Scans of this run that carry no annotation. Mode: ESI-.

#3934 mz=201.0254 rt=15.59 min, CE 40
m/z;intensità
59.014;100.0
157.036;9.0

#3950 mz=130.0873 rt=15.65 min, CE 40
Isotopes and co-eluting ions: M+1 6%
m/z;intensità
99.047;4.5
130.087;100.0

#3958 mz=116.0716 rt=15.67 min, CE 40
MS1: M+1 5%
m/z;intensità
83.111;1.0
116.072;100.0

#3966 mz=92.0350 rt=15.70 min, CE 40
m/z;intensità
52.050;2.5
65.022;1.9
74.024;3.9
92.035;100.0

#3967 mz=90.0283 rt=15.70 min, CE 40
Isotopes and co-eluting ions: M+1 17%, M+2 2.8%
m/z;intensità
50.382;1.9
52.592;1.8
55.649;2.0
55.723;2.1
67.683;2.2
82.728;2.5
90.028;100.0

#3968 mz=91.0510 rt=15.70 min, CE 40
m/z;intensità
50.003;0.8
64.962;0.9
71.086;1.0
91.051;100.0

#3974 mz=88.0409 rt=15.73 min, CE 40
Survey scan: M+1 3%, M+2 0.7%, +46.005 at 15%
m/z;intensità
50.404;1.2
53.260;1.6
56.001;1.5
66.071;1.9
71.205;1.5
72.439;1.6
88.041;100.0

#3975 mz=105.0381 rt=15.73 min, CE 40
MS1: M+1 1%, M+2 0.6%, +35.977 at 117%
m/z;intensità
61.020;50.3
76.040;100.0
105.038;43.2

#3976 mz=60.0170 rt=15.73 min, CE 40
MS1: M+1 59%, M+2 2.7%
m/z;intensità
60.017;100.0

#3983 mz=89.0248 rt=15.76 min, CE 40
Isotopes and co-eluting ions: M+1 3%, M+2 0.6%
m/z;intensità
51.089;1.9
56.921;1.9
65.231;2.1
66.664;2.3
66.981;2.2
67.635;2.1
68.331;2.1
70.671;2.3
75.864;2.4
89.025;100.0

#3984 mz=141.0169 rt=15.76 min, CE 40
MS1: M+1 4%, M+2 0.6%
m/z;intensità
59.014;100.0

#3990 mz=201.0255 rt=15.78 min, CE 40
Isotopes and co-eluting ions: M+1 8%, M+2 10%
m/z;intensità
59.014;100.0
157.036;10.3

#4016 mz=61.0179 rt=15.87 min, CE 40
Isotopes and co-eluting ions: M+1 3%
m/z;intensità
60.993;1.2
61.018;100.0
61.020;54.9

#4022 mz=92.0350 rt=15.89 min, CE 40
m/z;intensità
66.960;1.3
70.067;1.5
71.046;1.4
74.024;2.2
90.019;1.7
92.035;100.0

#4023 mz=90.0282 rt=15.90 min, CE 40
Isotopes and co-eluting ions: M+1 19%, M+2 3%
m/z;intensità
52.522;1.4
73.736;1.8
74.777;1.5
86.445;1.7
90.028;100.0

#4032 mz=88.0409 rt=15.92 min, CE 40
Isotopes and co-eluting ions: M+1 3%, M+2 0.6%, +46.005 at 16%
m/z;intensità
58.838;1.4
73.773;1.6
74.813;1.6
79.174;1.6
83.446;1.4
88.041;100.0

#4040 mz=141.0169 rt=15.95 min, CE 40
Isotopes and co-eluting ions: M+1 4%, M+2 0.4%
m/z;intensità
59.014;100.0

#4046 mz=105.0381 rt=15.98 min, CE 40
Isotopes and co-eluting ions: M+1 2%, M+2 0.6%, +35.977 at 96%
m/z;intensità
58.029;4.7
61.020;48.1
76.040;100.0
105.038;36.3

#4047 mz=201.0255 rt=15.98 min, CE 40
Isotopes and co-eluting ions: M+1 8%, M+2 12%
m/z;intensità
59.014;100.0
157.036;10.9

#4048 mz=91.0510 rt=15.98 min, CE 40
m/z;intensità
53.672;1.1
53.808;1.1
70.317;1.5
91.051;100.0

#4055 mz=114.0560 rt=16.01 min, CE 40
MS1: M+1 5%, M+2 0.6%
m/z;intensità
68.051;1.2
114.056;100.0

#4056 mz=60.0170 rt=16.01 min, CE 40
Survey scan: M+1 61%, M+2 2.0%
m/z;intensità
59.985;1.0
60.017;100.0

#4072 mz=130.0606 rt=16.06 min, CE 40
m/z;intensità
82.066;16.1
84.082;19.6
99.048;100.0
112.050;49.0
130.061;92.7

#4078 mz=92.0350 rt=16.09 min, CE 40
m/z;intensità
61.021;2.7
67.561;2.3
77.896;2.3
85.665;2.2
90.355;2.3
92.035;100.0

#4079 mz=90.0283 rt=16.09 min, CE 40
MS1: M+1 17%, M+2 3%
m/z;intensità
52.405;1.9
52.659;1.9
67.640;2.1
86.356;2.1
90.028;100.0

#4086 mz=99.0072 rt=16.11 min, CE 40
m/z;intensità
59.014;51.5
71.910;7.0
73.030;100.0

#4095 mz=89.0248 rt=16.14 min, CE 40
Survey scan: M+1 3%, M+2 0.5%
m/z;intensità
59.229;2.3
65.080;2.5
69.341;2.5
89.025;100.0

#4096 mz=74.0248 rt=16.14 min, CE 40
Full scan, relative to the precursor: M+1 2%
m/z;intensità
57.993;3.5
70.577;1.2
74.025;100.0

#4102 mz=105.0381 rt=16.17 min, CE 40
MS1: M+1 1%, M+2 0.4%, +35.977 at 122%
m/z;intensità
61.020;43.1
76.040;100.0
105.038;33.2

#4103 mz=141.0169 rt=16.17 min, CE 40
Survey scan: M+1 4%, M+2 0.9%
m/z;intensità
59.014;100.0

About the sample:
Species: Mus musculus
Mass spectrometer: Thermo Q Exactive Orbitrap
Genotype: wild type
Treatment: none (no isotopic labeling)
Extract: 80% methanol
Material: embryonic stem cell derived eye organoids
Strain: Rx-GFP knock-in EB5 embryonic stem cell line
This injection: chromatography: HILIC; XBridge BEH Amide (100 x 3.0mm, 3.5um)
Project: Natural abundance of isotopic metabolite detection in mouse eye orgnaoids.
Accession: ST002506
